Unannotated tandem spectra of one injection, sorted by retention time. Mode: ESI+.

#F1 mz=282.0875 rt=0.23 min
Top (> 50 %)	161.0294; 173.0302
High (20–50 %)	119.0196; 127.0407; 131.0186; 143.0207; 145.0385; 147.0404; 155.0204; 157.0350; 183.0511; 184.0596; 185.0291; 192.0572; 193.0643; 194.0730; 203.0415; 221.0497; 223.0657; 241.0773
Mid (5–20 %)	126.0347; 129.0321; 153.0389; 162.0293; 167.0203; 174.0370; 186.0293; 265.0791

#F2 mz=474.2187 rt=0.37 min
Top (> 50 %)	132.1028
High (20–50 %)	86.0978
Mid (5–20 %)	133.0616; 133.1058; 134.0459
Low (≤ 5 %)	116.0349; 127.0394; 145.0500; 200.0455; 201.0524

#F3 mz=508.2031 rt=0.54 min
Top (> 50 %)	120.0816; 166.0872
Mid (5–20 %)	121.0857; 149.0609; 167.0894; 200.0461; 281.0727; 345.1329
Low (≤ 5 %)	131.0514; 145.0506; 166.0485; 191.0382; 205.0639; 209.0479; 325.0930; 329.1329; 346.1338

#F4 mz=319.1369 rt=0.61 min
Top (> 50 %)	319.1363
Mid (5–20 %)	157.0833
Low (≤ 5 %)	123.0456

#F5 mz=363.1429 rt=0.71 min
Top (> 50 %)	203.0524; 304.0936
High (20–50 %)	185.0446; 260.1043; 278.1161
Mid (5–20 %)	127.0431; 139.0382; 163.0225; 177.0633; 182.0370; 191.0347; 200.0475; 204.0567; 209.0303; 213.0252; 219.0156; 232.1090; 237.0266; 255.0437; 305.0968
Low (≤ 5 %)	158.9990; 207.0329

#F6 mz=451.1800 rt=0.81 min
Top (> 50 %)	451.1782
Mid (5–20 %)	139.0377; 271.0238; 289.0374; 319.1407
Low (≤ 5 %)	123.0453; 291.0872

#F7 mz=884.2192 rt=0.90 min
Top (> 50 %)	308.0907
High (20–50 %)	179.0482; 409.0884; 425.0866; 577.1324
Mid (5–20 %)	127.0400; 135.0434; 139.0375; 163.0396; 233.0607; 247.0589; 271.0600; 287.0562; 289.0694; 301.0718; 309.0961; 310.0886; 311.0772; 407.0790; 410.0975; 426.0861; 451.0931; 559.1202; 578.1346; 596.1577
Low (≤ 5 %)	162.0234; 408.0843; 560.1326

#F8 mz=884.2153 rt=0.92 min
Top (> 50 %)	308.0922
High (20–50 %)	179.0488; 287.0536; 289.0694; 409.0912; 425.0902; 577.1326
Mid (5–20 %)	123.0462; 162.0235; 163.0399; 188.0719; 233.0600; 247.0613; 271.0618; 309.0956; 310.0918; 407.0777; 410.0942; 419.0764; 426.0916; 437.0869; 451.0946; 559.1164; 578.1356
Low (≤ 5 %)	127.0408; 301.0721; 449.0948; 596.1577

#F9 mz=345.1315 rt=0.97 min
Top (> 50 %)	345.1308
High (20–50 %)	132.0452; 259.1213; 284.1142; 302.1253; 327.1207
Mid (5–20 %)	130.0668; 134.0612; 151.0626; 185.1124; 194.0678; 232.1041; 233.1459; 242.0936; 257.1027; 277.1284; 285.1160; 303.1247; 328.1239

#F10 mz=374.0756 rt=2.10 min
Top (> 50 %)	163.0401
High (20–50 %)	135.0455
Mid (5–20 %)	117.0356; 145.0298; 164.0428; 249.0274; 273.0298; 359.0766
Low (≤ 5 %)	89.0389; 124.9880; 146.0304; 161.0116; 169.0179; 185.0173; 189.0077; 195.0006; 197.0444; 203.0229; 215.0547; 231.0174; 255.0177; 267.0454; 274.0253; 341.0538

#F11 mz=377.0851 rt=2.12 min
Top (> 50 %)	163.0392; 377.0829
High (20–50 %)	135.0455; 164.0425; 215.0539; 273.0290
Mid (5–20 %)	117.0340; 145.0288; 161.0142; 185.0217; 197.0441; 203.0273; 231.0182; 232.0230; 237.0099; 249.0302; 255.0173; 267.0357; 274.0340; 331.0843; 359.0740
Low (≤ 5 %)	89.0392; 136.0461; 143.0015; 256.0193; 351.0388

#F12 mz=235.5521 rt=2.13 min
Top (> 50 %)	163.0389
High (20–50 %)	135.0447; 145.0294
Mid (5–20 %)	89.0391; 117.0339; 124.9907; 143.0014; 161.0135; 164.0428; 170.9976; 185.0128; 189.0077; 203.0229; 231.0232
Low (≤ 5 %)	141.0252; 151.0097; 152.9855; 159.0308; 167.0022; 179.0250; 187.0315; 205.0365; 213.0061

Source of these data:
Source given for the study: food metagenome
Instrument: maXis
Sample: method: C18 RP-UHPLC, positive mode, Bruker maXis Impact; material: apple sauce, organic; extract: ethanol; food type: Applesauce_stewed_apples_unsweetened; setting: food
Study: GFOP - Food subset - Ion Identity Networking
